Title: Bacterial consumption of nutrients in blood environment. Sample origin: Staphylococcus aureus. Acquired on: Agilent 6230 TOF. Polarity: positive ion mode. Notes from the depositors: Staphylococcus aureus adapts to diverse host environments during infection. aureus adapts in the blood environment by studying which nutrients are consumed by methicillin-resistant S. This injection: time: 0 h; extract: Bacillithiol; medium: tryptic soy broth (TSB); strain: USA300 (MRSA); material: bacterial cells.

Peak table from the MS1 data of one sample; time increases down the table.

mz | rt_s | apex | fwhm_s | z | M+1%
260.171 | 11 | 8.8e3 | 49 | - | -
324.202 | 11 | 7.2e3 | 13 | - | -
490.227 | 13 | 1.2e4 | 45 | - | -
398.214 | 13 | 7.3e3 | 37 | - | -
403.233 | 17 | 9.5e3 | 15 | - | -
369.270 | 19 | 1.1e4 | 16 | - | -
466.331 | 19 | 9.2e3 | 6 | - | -
460.304 | 19 | 7.5e3 | 9 | - | -
582.418 | 19 | 7.3e3 | 14 | - | -
350.153 | 21 | 9.2e3 | 43 | - | -
381.209 | 22 | 9.3e3 | 17 | - | -
174.130 | 23 | 9.8e3 | 22 | - | -
296.265 | 26 | 8.8e3 | 36 | - | -
460.310 | 26 | 8.7e3 | 37 | - | -
200.189 | 27 | 7.0e3 | 16 | - | -
458.376 | 28 | 1.2e4 | 19 | - | -
280.165 | 29 | 1.1e4 | 18 | - | -
227.181 | 30 | 8.1e3 | 12 | - | -
407.336 | 31 | 8.4e3 | 6 | - | -
377.206 | 34 | 7.3e3 | 6 | - | -
458.369 | 35 | 1.0e4 | 18 | - | -
479.308 | 35 | 7.2e3 | 8 | - | -
318.224 | 36 | 7.3e3 | 10 | - | -
356.299 | 38 | 9.2e3 | 46 | - | -
293.179 | 39 | 1.0e4 | 42 | - | -
264.198 | 39 | 9.7e3 | 21 | - | -
227.183 | 39 | 8.1e3 | 19 | - | -
323.190 | 39 | 7.4e3 | 22 | - | -
324.205 | 40 | 7.3e3 | 6 | - | -
197.157 | 41 | 8.6e3 | 11 | - | -
318.220 | 41 | 7.0e3 | 4 | - | -
408.343 | 42 | 1.4e4 | 13 | - | -
399.194 | 42 | 1.2e4 | 23 | - | -
280.171 | 42 | 1.2e4 | 7 | - | -
138.041 | 42 | 1.0e4 | 29 | - | -
452.387 | 42 | 9.3e3 | 13 | - | -
466.336 | 42 | 9.2e3 | 23 | - | -
358.984 | 43 | 9.6e3 | 44 | - | -
286.276 | 43 | 8.8e3 | 15 | - | -
381.210 | 44 | 9.1e3 | 26 | - | -
486.273 | 44 | 7.9e3 | 10 | - | -
360.982 | 45 | 7.0e3 | 30 | - | -
540.442 | 46 | 1.0e4 | 20 | - | -
230.179 | 48 | 7.8e3 | 13 | - | -
460.306 | 48 | 7.5e3 | 18 | - | -
479.304 | 49 | 8.0e3 | 14 | - | -
310.208 | 50 | 1.3e4 | 49 | - | -
241.109 | 50 | 9.1e3 | 9 | - | -
377.205 | 50 | 7.6e3 | 13 | - | -
115.088 | 52 | 1.3e4 | 37 | - | -
426.212 | 52 | 1.2e4 | 7 | - | -
528.409 | 52 | 9.8e3 | 14 | - | -
425.220 | 52 | 9.1e3 | 5 | - | -
771.152 | 52 | 8.9e3 | 44 | - | -
200.187 | 52 | 8.2e3 | 27 | - | -
72.045 | 52 | 7.3e3 | 7 | - | -
135.105 | 53 | 3.0e4 | 8 | - | -
123.086 | 53 | 2.6e4 | 4 | - | -
163.130 | 53 | 1.7e4 | 9 | - | -
497.288 | 53 | 1.2e4 | 8 | - | -
341.269 | 53 | 1.2e4 | 8 | - | -
339.214 | 53 | 1.0e4 | 10 | - | -
488.342 | 53 | 9.7e3 | 5 | - | -
197.154 | 53 | 9.4e3 | 8 | - | -
590.447 | 53 | 9.0e3 | 6 | - | -
450.305 | 53 | 7.6e3 | 21 | - | -
644.535 | 53 | 7.4e3 | 25 | - | -
608.379 | 53 | 7.3e3 | 6 | - | -
519.261 | 54 | 8.3e3 | 8 | - | -
565.369 | 54 | 7.9e3 | 23 | - | -
144.120 | 55 | 1.5e4 | 24 | - | -
179.159 | 55 | 1.3e4 | 7 | - | -
165.144 | 55 | 9.2e3 | 37 | - | -
416.050 | 55 | 8.1e3 | 48 | - | -
91.075 | 55 | 7.7e3 | 7 | - | -
733.600 | 56 | 3.0e4 | 10 | 1 | 50
702.216 | 56 | 2.0e4 | 4 | - | -
1058.684 | 57 | 3.7e4 | 6 | - | -
808.602 | 57 | 3.3e4 | 5 | - | -
782.591 | 57 | 3.0e4 | 4 | - | -
754.386 | 57 | 1.8e4 | 7 | - | -
596.382 | 57 | 1.6e4 | 12 | - | -
506.348 | 58 | 3.6e4 | 10 | - | -
610.404 | 58 | 2.5e4 | 8 | - | -
466.322 | 58 | 2.3e4 | 5 | - | -
452.221 | 58 | 2.0e4 | 7 | - | -
419.313 | 59 | 3.3e4 | 8 | - | -
502.327 | 59 | 3.3e4 | 7 | - | -
359.229 | 59 | 3.2e4 | 9 | - | -
393.302 | 59 | 3.0e4 | 4 | - | -
463.137 | 59 | 3.0e4 | 7 | - | -
530.346 | 59 | 2.8e4 | 8 | - | -
517.352 | 59 | 2.8e4 | 12 | - | -
425.363 | 59 | 2.8e4 | 6 | - | -
518.356 | 59 | 2.7e4 | 8 | - | -
491.325 | 59 | 2.6e4 | 9 | - | -
519.143 | 59 | 2.5e4 | 8 | - | -
403.237 | 59 | 2.5e4 | 9 | - | -
459.319 | 59 | 2.4e4 | 4 | - | -
445.125 | 59 | 2.4e4 | 7 | - | -
